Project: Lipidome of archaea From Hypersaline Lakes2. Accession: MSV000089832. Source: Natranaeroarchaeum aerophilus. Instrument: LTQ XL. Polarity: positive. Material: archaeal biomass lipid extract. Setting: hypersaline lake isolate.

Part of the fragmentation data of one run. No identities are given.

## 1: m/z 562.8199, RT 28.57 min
         m/z    rel. int.
=========================
     133.113          241
     177.010          259
     195.137           64
     199.121          175
     221.126          342
     242.991          171
     264.902          185
     274.182           76
     295.704          221
     297.034           68
     309.024          101
     317.320           96
     333.677          419
     339.378           68
     340.972          236
     353.125          114
     355.765          487
     356.807           70
     361.693           58
     378.076          157
     384.106           85
     385.098          297
     386.211           69
     396.902          108
     421.255           75
     428.185          999
     429.191          122
     437.204          881
     447.230           65
     509.367           53
     510.146           67
     518.810          361
     520.129           64
     540.805          336
     547.131          179
     554.229          249

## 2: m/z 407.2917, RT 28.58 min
         m/z    rel. int.
=========================
     360.084          999
     361.207          260
     362.173           29

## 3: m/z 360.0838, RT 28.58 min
         m/z    rel. int.
=========================
     300.745          245
     314.947          999
     318.167          257
     319.018          297
     343.071          367

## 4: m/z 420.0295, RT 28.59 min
         m/z    rel. int.
=========================
     107.005          104
     127.021          113
     148.917          137
     166.939          210
     191.071           81
     211.037           69
     225.959          308
     227.007           95
     239.040          144
     274.770          214
     300.972           64
     302.026          585
     303.015           97
     312.983          999
     314.106          285
     327.046          189
     336.206           96
     340.704           93
     359.877          141
     360.867          204
     372.237           72
     373.118           58
     373.953           56
     374.892          107
     376.260           61
     382.907          106
     385.023           80
     391.430          106
     392.094          636
     393.103          212
     400.092          106
     401.022          381
     402.182          205
     402.909          288
     404.022           75
     418.140          223

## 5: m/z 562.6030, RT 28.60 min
         m/z    rel. int.
=========================
     133.059          110
     155.004           25
     177.063          123
     199.065          151
     221.058          245
     242.997           97
     252.232           38
     264.982           89
     274.074           29
     287.087           58
     297.092           28
     309.058           67
     333.657          139
     339.354           27
     341.111          129
     353.078           33
     356.217           82
     376.974           40
     377.779          205
     383.934           44
     385.032          120
     386.039           30
     396.955           33
     399.688           92
     421.651           79
     428.045          354
     428.780          177
     436.750          999
     437.835           62
     465.725           36
     518.859          271
     520.189           48
     540.542           77
     541.361          121
     547.213          120
     554.112           92

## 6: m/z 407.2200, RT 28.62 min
         m/z    rel. int.
=========================
     360.152          999
     361.138          260
     362.194           41
     388.894           28
     407.215           41

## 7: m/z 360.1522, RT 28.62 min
         m/z    rel. int.
=========================
     240.198          192
     249.266          346
     304.799          468
     329.844          308
     341.984          152
     342.977          999

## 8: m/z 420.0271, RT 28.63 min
         m/z    rel. int.
=========================
     107.075           95
     127.012           94
     148.954          151
     167.011          245
     225.977          374
     238.989          125
     274.742          261
     301.048           93
     302.027          788
     303.073          213
     313.107          999
     314.133          259
     318.213           57
     327.025          214
     327.923           57
     336.150          124
     341.192          105
     358.091           65
     359.077           80
     359.959          124
     360.915          186
     363.061           82
     372.083           67
     373.041           75
     374.152           93
     375.006           86
     383.068          101
     384.879           94
     392.101          711
     393.128          226
     400.252          101
     400.964          350
     401.907          191
     402.934          313
     404.055           59
     418.264          240

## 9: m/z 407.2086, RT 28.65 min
         m/z    rel. int.
=========================
     360.171          999
     361.143          266
     362.129           45
     388.968           23

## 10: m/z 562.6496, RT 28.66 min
         m/z    rel. int.
=========================
     133.006          130
     155.177           25
     177.068          156
     199.147           69
     220.973          154
     221.788           22
     243.147          121
     265.079          120
     274.334           30
     295.760           54
     308.883           40
     316.803           35
     334.144           54
     341.164          128
     342.264           34
     356.184           91
     377.660          276
     385.158           71
     386.050           43
     392.753           23
     397.023           26
     399.750          115
     406.037           23
     419.814           33
     428.166          408
     429.331           29
     436.687          999
     437.659           71
     464.201           23
     518.824          180
     519.991           60
     540.754          139
     541.989           45
     547.052           69
     548.116           31
     554.184          102

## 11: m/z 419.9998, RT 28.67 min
         m/z    rel. int.
=========================
     107.062           97
     127.101           80
     149.011          210
     166.968          154
     190.854           48
     210.261           55
     225.910          402
     227.013           75
     239.172           88
     274.230           90
     274.964          123
     293.070           53
     300.926           62
     302.018          583
     303.099          133
     312.990          999
     314.146          218
     327.105          138
     336.294          154
     340.885          116
     341.843           52
     353.102           57
     358.931           53
     359.958          124
     360.882          129
     371.957           51
     374.099          101
     382.899          108
     384.890           86
     392.039          735
     393.052          184
     400.194          190
     401.014          367
     401.972           93
     402.876          419
     418.149          134

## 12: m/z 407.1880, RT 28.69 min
         m/z    rel. int.
=========================
     360.082          999
     361.168          278
     362.253           37
     388.971           20
